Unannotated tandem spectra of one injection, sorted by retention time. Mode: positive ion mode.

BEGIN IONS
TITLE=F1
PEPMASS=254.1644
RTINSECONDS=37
195.111 100
167.115 38
196.114 22
98.061 19
125.069 14
194.124 12
153.062 9
238.140 5
193.813 5
148.940 4
END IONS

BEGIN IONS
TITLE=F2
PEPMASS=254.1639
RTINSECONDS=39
195.112 100
167.118 21
196.117 13
125.073 11
254.161 6
194.123 6
98.060 5
END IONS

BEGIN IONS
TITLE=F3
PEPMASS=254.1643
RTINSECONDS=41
195.112 100
167.117 23
125.071 16
196.117 15
98.059 11
END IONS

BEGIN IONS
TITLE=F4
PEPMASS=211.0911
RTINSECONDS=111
168.066 100
196.063 55
183.094 48
197.070 25
182.087 17
184.097 12
179.058 8
194.080 8
181.082 7
118.059 7
193.068 7
91.054 7
155.062 7
171.168 6
156.072 6
209.119 6
180.148 5
198.065 4
END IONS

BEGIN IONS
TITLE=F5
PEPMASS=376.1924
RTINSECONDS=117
312.191 100
239.142 53
229.155 44
153.103 34
181.101 20
267.137 17
313.191 15
233.128 15
294.187 14
197.129 12
125.069 10
151.089 10
182.063 10
248.179 10
154.077 9
71.065 9
218.091 9
229.067 9
295.175 8
86.100 8
265.160 8
266.147 8
END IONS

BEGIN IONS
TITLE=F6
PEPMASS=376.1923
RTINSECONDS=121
233.128 100
136.075 60
312.195 53
234.129 22
70.065 21
116.073 19
229.154 18
153.101 17
279.133 16
239.136 16
125.067 15
181.101 15
183.080 12
240.139 12
86.096 12
294.197 10
215.135 10
213.122 10
209.092 9
121.077 9
237.167 9
199.103 9
END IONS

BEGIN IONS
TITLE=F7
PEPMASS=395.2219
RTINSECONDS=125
266.127 100
155.093 98
110.072 79
217.119 62
249.097 53
168.095 21
363.174 18
300.146 16
235.120 15
209.092 14
314.175 14
183.153 12
167.115 11
328.145 11
70.068 11
345.166 11
221.100 10
179.129 10
322.170 9
276.178 9
162.101 8
339.204 8
END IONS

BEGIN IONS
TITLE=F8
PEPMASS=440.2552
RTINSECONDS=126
212.101 100
229.154 72
196.063 37
211.147 29
183.147 29
70.065 25
195.079 25
213.099 24
230.119 22
327.166 19
167.084 19
184.110 17
310.150 17
125.073 16
326.205 16
309.147 14
185.112 12
116.069 11
181.095 11
255.112 11
226.148 10
200.141 10
END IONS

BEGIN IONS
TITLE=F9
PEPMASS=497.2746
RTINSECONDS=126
230.116 100
215.133 54
127.084 40
213.098 22
232.119 20
231.116 19
155.084 17
329.198 15
266.119 14
156.080 14
185.058 14
237.138 14
214.061 13
268.098 13
217.108 12
151.048 12
187.101 12
316.190 12
137.067 11
181.094 11
212.104 11
281.108 11
END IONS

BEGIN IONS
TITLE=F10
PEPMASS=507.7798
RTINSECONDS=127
217.118 100
314.171 67
363.176 53
474.211 50
266.124 49
346.150 35
110.073 31
235.119 24
209.094 24
491.237 22
345.168 20
473.222 18
191.083 18
208.110 17
246.122 17
155.093 16
300.147 16
318.163 14
237.120 14
476.265 14
315.174 13
218.123 13
END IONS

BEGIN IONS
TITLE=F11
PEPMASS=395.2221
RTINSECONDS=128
110.073 100
266.124 72
217.120 61
249.098 52
155.092 48
245.114 27
70.068 24
111.077 22
322.183 22
213.118 20
267.128 18
221.094 17
229.157 17
345.169 16
284.173 16
211.141 16
296.158 15
218.124 15
209.087 14
183.147 13
346.168 13
363.182 13
END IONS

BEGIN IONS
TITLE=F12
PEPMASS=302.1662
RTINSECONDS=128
70.066 100
197.131 91
136.078 85
169.132 81
244.129 72
233.127 66
98.061 47
84.044 42
227.103 36
130.047 30
261.123 29
147.082 28
72.079 26
234.124 22
137.076 21
215.117 18
166.094 14
145.053 14
245.133 14
153.131 13
91.054 13
167.077 12
END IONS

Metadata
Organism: Pseudomonas aeruginosa
Mass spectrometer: microTOF LC
Study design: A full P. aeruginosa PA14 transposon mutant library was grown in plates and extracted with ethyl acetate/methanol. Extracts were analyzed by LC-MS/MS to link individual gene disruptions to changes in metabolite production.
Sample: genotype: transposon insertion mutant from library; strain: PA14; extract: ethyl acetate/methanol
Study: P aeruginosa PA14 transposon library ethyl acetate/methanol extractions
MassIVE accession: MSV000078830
